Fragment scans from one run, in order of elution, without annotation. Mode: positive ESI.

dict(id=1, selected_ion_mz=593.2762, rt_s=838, msms=[(593.276,1000),(591.413,149),(591.309,242),(590.362,94),(534.251,126),(461.242,197),(431.213,149),(353.154,120),(310.284,97),(211.101,151)])

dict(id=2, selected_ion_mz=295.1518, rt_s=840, msms=[(293.150,1000),(293.097,539),(263.091,525),(237.113,846),(235.131,1000),(195.103,731),(191.113,525),(138.064,474),(123.041,474),(109.101,487)])

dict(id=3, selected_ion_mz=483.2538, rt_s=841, msms=[(483.259,951),(481.241,1000),(409.233,199),(325.161,264),(279.161,199),(235.127,276),(209.077,268),(195.117,207),(181.082,358),(137.061,187)])

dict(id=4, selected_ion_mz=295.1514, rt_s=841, msms=[(295.153,1000),(293.172,254),(293.134,230),(237.108,278),(235.126,119),(196.114,128),(179.071,218),(149.094,125),(123.041,278),(93.118,128)])

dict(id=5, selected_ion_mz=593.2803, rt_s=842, msms=[(593.275,1000),(591.442,229),(591.285,333),(533.253,251),(505.223,192),(460.219,206),(459.222,243),(445.206,249),(355.072,161),(310.305,215)])

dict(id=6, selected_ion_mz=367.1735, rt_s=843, msms=[(367.172,1000),(365.228,272),(365.194,513),(365.165,344),(237.117,193),(219.135,122),(193.083,126),(185.090,130),(181.082,215),(137.057,111)])

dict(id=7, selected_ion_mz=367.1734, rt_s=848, msms=[(367.173,1000),(365.165,293),(307.194,159),(238.112,171),(237.110,240),(179.072,376),(165.051,176),(138.061,154),(137.058,227),(125.022,176)])

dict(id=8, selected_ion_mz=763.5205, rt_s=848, msms=[(761.476,314),(599.458,114),(595.483,109),(349.167,105),(293.140,121),(245.227,102),(179.003,130),(148.999,139),(101.070,1000),(90.977,91)])

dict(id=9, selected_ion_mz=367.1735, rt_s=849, msms=[(367.177,1000),(365.237,232),(365.192,718),(365.152,693),(309.223,220),(306.177,224),(237.113,299),(193.083,208),(181.086,274),(164.082,291)])

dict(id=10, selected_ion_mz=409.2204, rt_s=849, msms=[(409.217,1000),(407.202,791),(345.245,136),(265.098,136),(237.112,156),(235.130,183),(197.084,136),(195.100,150),(163.071,130),(123.043,262)])

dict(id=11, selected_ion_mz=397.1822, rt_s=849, msms=[(397.179,1000),(395.205,558),(395.170,449),(395.138,146),(337.161,117),(239.086,126),(197.077,223),(195.098,124),(177.091,126),(155.102,117)])

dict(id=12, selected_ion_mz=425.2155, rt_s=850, msms=[(425.212,1000),(423.268,171),(423.236,254),(423.192,418),(335.185,195),(255.117,349),(235.133,223),(221.114,176),(193.083,233),(123.041,297)])

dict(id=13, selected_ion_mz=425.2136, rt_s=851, msms=[(425.214,1000),(423.237,435),(423.198,690),(365.192,167),(295.158,225),(253.106,219),(237.113,314),(193.084,203),(177.089,165),(123.038,175)])

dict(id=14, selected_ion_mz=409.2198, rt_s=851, msms=[(409.217,1000),(407.311,164),(407.210,583),(407.159,230),(347.182,173),(295.146,161),(277.140,233),(237.107,192),(179.067,158),(123.040,237)])

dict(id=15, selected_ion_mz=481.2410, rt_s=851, msms=[(481.242,873),(479.242,474),(277.182,227),(251.120,267),(237.108,1000),(222.085,207),(207.107,223),(177.086,203),(149.057,255),(123.038,211)])

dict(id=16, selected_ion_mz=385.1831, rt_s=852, msms=[(385.184,1000),(383.203,623),(383.166,605),(311.154,282),(251.088,173),(197.076,272),(195.097,194),(139.071,224),(137.055,316),(123.043,415)])

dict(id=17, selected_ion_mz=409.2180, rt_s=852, msms=[(407.204,1000),(351.176,295),(341.157,345),(267.080,256),(240.140,250),(237.115,267),(223.092,689),(209.067,278),(137.057,261),(123.044,422)])

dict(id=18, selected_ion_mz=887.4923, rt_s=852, msms=[(887.490,1000),(884.123,107),(883.814,113),(610.277,98),(609.272,252),(606.248,100),(605.241,354),(495.255,94),(197.075,98),(123.040,85)])

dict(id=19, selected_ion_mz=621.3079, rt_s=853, msms=[(621.301,1000),(619.488,221),(618.390,206),(561.290,269),(559.503,155),(459.213,166),(445.230,163),(295.157,160),(225.077,186),(223.134,181)])

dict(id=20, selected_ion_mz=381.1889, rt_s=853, msms=[(381.186,1000),(379.250,399),(379.167,356),(321.163,256),(313.140,388),(253.110,253),(195.101,253),(193.082,327),(177.087,338),(123.041,416)])

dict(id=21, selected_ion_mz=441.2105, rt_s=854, msms=[(441.213,1000),(439.226,454),(253.101,133),(251.125,307),(251.089,113),(237.110,317),(193.079,204),(181.085,117),(123.042,241),(121.063,211)])

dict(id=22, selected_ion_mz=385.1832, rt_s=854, msms=[(385.186,1000),(383.314,290),(383.193,249),(383.162,501),(368.140,187),(255.125,193),(197.079,262),(169.047,290),(163.077,137),(123.042,679)])

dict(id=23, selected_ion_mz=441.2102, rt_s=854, msms=[(441.211,1000),(439.240,821),(439.195,539),(311.147,376),(309.128,313),(181.084,395),(177.082,207),(138.063,201),(137.059,251),(123.045,382)])

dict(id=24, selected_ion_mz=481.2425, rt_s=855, msms=[(481.246,1000),(479.259,377),(479.224,346),(253.104,188),(251.128,178),(251.093,195),(237.107,182),(221.118,188),(195.103,192),(123.045,274)])

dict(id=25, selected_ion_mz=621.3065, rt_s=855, msms=[(621.306,1000),(619.432,197),(619.383,130),(619.297,223),(561.295,238),(473.232,148),(447.217,142),(445.199,122),(431.188,145),(181.124,139)])

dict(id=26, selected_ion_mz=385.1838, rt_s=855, msms=[(385.180,1000),(383.204,320),(383.163,430),(255.121,426),(253.102,125),(237.113,183),(137.056,492),(135.082,161),(123.043,144),(121.060,183)])

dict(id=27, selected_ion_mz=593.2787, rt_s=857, msms=[(593.274,1000),(591.347,255),(591.312,289),(591.253,198),(533.261,388),(433.107,160),(349.139,202),(321.171,163),(253.100,167),(153.050,160)])

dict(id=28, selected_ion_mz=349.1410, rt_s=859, msms=[(349.143,1000),(347.249,56),(347.184,71),(347.156,42),(279.129,42),(250.182,34),(235.022,38),(193.084,42),(179.136,35),(99.082,43)])

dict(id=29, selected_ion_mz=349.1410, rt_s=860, msms=[(349.144,1000),(347.217,76),(347.193,61),(347.147,47),(303.208,32),(293.136,62),(291.185,30),(219.129,31),(206.002,27),(202.880,32)])

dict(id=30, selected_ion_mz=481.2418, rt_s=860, msms=[(479.209,669),(478.311,480),(237.107,405),(236.096,372),(223.095,345),(197.076,372),(177.091,561),(175.983,345),(139.073,480),(123.041,1000)])

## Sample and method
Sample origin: Citrus sinensis
MS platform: maXis 4G
Preparation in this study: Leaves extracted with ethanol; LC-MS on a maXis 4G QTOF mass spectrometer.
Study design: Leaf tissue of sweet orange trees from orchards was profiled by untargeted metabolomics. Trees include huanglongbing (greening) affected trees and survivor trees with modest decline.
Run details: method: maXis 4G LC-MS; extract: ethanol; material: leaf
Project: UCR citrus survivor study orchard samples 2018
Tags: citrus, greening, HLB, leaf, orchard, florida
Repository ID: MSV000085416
